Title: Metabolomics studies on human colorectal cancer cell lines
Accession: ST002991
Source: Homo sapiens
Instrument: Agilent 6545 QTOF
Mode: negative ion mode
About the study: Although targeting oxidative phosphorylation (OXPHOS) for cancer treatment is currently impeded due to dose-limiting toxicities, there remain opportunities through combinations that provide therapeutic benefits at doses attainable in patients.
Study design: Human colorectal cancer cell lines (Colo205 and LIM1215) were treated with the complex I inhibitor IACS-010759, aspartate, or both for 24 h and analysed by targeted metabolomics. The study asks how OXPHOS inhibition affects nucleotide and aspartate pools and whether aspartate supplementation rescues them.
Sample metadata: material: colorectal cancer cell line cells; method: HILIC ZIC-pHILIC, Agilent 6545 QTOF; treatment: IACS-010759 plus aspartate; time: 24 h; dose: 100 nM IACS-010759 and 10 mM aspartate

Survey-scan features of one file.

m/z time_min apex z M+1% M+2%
167.021 14.87 4.6e4 1 9 -
354.030 14.87 3.3e4 1 22 -
167.037 14.87 2.3e4 - - -
245.062 14.88 6.1e4 1 8 -
354.052 14.89 1.7e4 - - -
245.043 14.90 1.2e5 - - -
352.097 15.14 1.1e4 - - -
172.958 15.20 1.3e5 - - -
313.930 15.22 1.1e4 - - -
172.973 15.23 5.8e4 - - -
154.962 15.23 2.6e4 - - -
136.937 15.24 1.6e4 - - -
352.076 15.28 2.2e4 - - -
154.947 15.30 5.0e4 - - -
173.957 15.33 1.4e4 - - -
165.040 15.38 2.2e4 - - -
417.095 15.41 1.1e4 - - -
179.056 15.52 1.1e4 - - -
217.029 15.53 3.2e4 1 9 -
215.032 15.55 9.4e4 - - -
215.049 15.56 4.6e4 1 9 -
172.831 15.56 1.4e4 - - -
286.931 15.57 2.1e4 - - -
208.934 15.60 1.2e5 - - -
288.908 15.60 2.0e4 1 16 -
288.927 15.60 1.1e4 - - -
208.951 15.61 5.9e4 - - -
170.833 15.61 1.7e4 - - -
382.549 15.62 1.3e4 1 13 -
286.911 15.64 4.2e4 - - -
766.105 15.64 2.0e4 1 28 -
308.098 15.64 1.7e4 1 16 -
210.931 15.65 4.7e4 - - -
168.836 15.65 1.1e4 - - -
955.969 15.66 9.7e4 - - -
210.949 15.66 2.6e4 - - -
209.934 15.66 1.2e4 - - -
80.917 15.74 1.9e4 - - -
956.971 15.75 2.0e4 - - -
957.966 15.77 3.4e4 1 21 -
78.919 15.77 1.6e4 - - -
435.083 15.77 1.5e4 1 26 -
346.055 15.78 9.5e4 1 13 3
346.076 15.78 4.9e4 - - -
417.095 15.85 1.3e4 - - -
346.891 15.85 1.1e4 - - -
348.868 15.87 1.6e4 - - -
346.870 15.88 2.0e4 - - -
217.047 15.93 2.9e4 - - -
291.065 15.93 1.6e4 1 12 -
369.041 15.93 1.1e4 1 19 14
190.014 15.93 1.1e4 - - -
223.068 15.94 1.0e5 - - -
223.086 15.95 5.2e4 - - -
225.066 15.95 4.2e4 - - -
225.083 15.95 2.0e4 - - -
217.066 15.99 1.5e4 - - -
195.051 15.99 1.3e4 - - -
540.052 16.04 3.5e4 1 20 5
187.108 16.04 1.6e4 - - -
187.091 16.05 3.2e4 - - -
232.943 16.06 2.5e4 - - -
662.101 16.09 4.2e4 1 25 -
232.924 16.10 4.7e4 - - -
417.094 16.11 1.1e4 1 29 -
154.947 16.21 5.9e4 - - -
171.022 16.21 1.3e4 - - -
154.962 16.23 3.1e4 - - -
172.958 16.24 1.5e5 - - -
172.973 16.24 7.2e4 1 11 -
173.957 16.24 1.6e4 - - -
174.957 16.24 1.1e4 - - -
136.937 16.26 1.9e4 - - -
318.095 16.26 1.5e4 - - -
171.007 16.27 2.6e4 - - -
215.049 16.28 1.3e4 - - -
292.036 16.32 1.9e4 1 18 12
337.925 16.32 1.3e4 - - -
337.904 16.33 2.6e4 - - -
339.902 16.33 1.2e4 - - -
292.015 16.35 3.8e4 1 17 10
113.025 16.35 1.2e4 - - -
118.051 16.36 4.0e5 - - -
118.064 16.36 2.0e5 - - -
298.114 16.36 1.2e5 1 13 4
61.989 16.36 4.2e4 - - -
215.032 16.36 2.8e4 1 11 -
74.025 16.36 2.7e4 1 5 -
179.056 16.36 1.6e4 - - -
89.025 16.36 1.6e4 - - -
242.051 16.38 1.1e4 - - -
218.066 16.39 6.1e4 - - -
218.083 16.39 3.0e4 1 13 -
61.999 16.39 2.2e4 - - -
74.035 16.39 1.3e4 - - -
458.177 16.41 1.1e4 1 28 -
560.897 16.45 1.7e4 - - -
350.039 16.46 1.1e4 1 15 -
161.046 16.48 1.9e4 - - -
679.104 16.48 1.1e4 - - -
657.122 16.49 1.7e4 1 31 -
562.872 16.49 1.6e4 1 8 -
189.059 16.49 1.3e4 - - -
361.006 16.49 1.1e4 1 24 13
188.073 16.50 6.7e4 1 9 2
560.872 16.52 3.6e4 - - -
231.061 16.52 2.0e4 - - -
188.056 16.53 1.3e5 - - -
328.078 16.53 2.1e4 - - -
635.141 16.54 4.3e4 - - -
328.057 16.54 4.2e4 1 16 7
260.088 16.54 1.2e4 - - -
272.107 16.57 4.3e4 - - -
304.060 16.57 3.5e4 - - -
304.081 16.57 1.9e4 - - -
228.098 16.57 1.4e4 - - -
636.143 16.57 1.2e4 - - -
305.044 16.58 2.2e4 - - -
288.065 16.58 1.7e4 1 17 -
305.063 16.58 1.5e4 - - -
254.078 16.58 1.2e4 1 17 -
306.076 16.59 4.2e6 1 9 4
613.160 16.59 6.8e4 1 28 14
321.086 16.59 1.1e4 - - -
307.098 16.61 2.2e5 - - -
272.088 16.61 8.9e4 - - -
143.046 16.62 2.5e4 - - -
143.061 16.62 1.3e4 - - -
273.092 16.65 1.1e4 1 24 -
261.072 16.67 1.1e4 - - -
88.052 16.72 2.3e4 - - -
367.105 16.77 4.8e4 1 16 5
88.041 16.79 4.3e4 - - -
71.014 16.79 3.1e4 1 5 -
175.024 16.79 2.4e4 1 9 -
115.004 16.79 1.8e4 - - -
71.024 16.79 1.4e4 - - -
366.108 16.79 1.2e4 - - -
175.041 16.80 1.2e4 - - -
195.051 16.80 1.1e4 - - -
95.962 16.85 2.9e4 - - -
244.077 16.85 1.7e4 - - -
96.982 16.86 6.0e4 - - -
78.960 16.86 6.0e4 - - -
122.985 16.86 1.9e4 - - -
96.970 16.88 1.1e5 - - -
182.058 16.89 4.1e4 1 7 -
326.109 16.89 2.5e4 1 19 -
182.074 16.89 2.0e4 - - -
244.058 16.90 3.3e4 1 11 -
78.970 16.90 3.1e4 - - -
95.977 16.92 1.7e4 - - -
147.064 16.97 5.2e4 - - -
147.049 16.98 1.0e5 - - -
128.049 17.00 7.4e4 - - -
128.035 17.01 1.3e5 - - -
146.046 17.02 2.4e6 - - -
146.075 17.02 3.3e5 - - -
102.056 17.02 2.1e5 - - -
315.100 17.03 1.1e4 - - -
315.080 17.04 2.1e4 1 15 4
102.069 17.06 1.1e5 - - -
148.050 17.08 1.7e4 1 10 -
174.057 17.10 3.0e4 - - -
168.028 17.10 1.4e4 - - -
103.060 17.10 1.1e4 - - -
174.040 17.11 6.3e4 - - -
314.096 17.15 1.6e4 - - -
426.044 17.20 1.7e4 - - -
167.043 17.21 1.5e4 - - -
325.124 17.23 4.1e4 - - -
426.021 17.23 3.6e4 1 15 -
313.112 17.23 1.2e4 - - -
145.062 17.24 8.2e5 - - -
127.051 17.24 4.8e4 - - -
127.065 17.24 2.4e4 - - -
325.144 17.24 2.0e4 - - -
145.076 17.25 3.2e5 - - -
292.058 17.27 1.2e4 - - -
304.070 17.36 1.1e4 - - -
124.007 17.37 7.7e5 1 3 4
124.021 17.37 3.0e5 1 3 5
79.969 17.37 2.7e4 - - -
115.004 17.38 2.0e4 - - -
1045.005 17.41 1.1e4 1 31 -
132.031 17.42 4.4e5 1 5 -
132.045 17.42 2.3e5 1 5 -
88.041 17.42 9.4e4 - - -
79.958 17.42 5.6e4 - - -
88.052 17.42 5.2e4 - - -
279.026 17.42 1.1e4 1 12 -
606.074 17.51 7.2e4 1 21 6
131.046 17.55 1.2e4 - - -
249.994 17.71 5.6e4 - - -
214.048 17.72 2.2e4 - - -
214.066 17.72 1.1e4 - - -
147.030 17.73 3.0e4 - - -
147.044 17.73 1.5e4 - - -
294.903 17.88 1.1e4 - - -
74.025 17.96 1.3e4 - - -
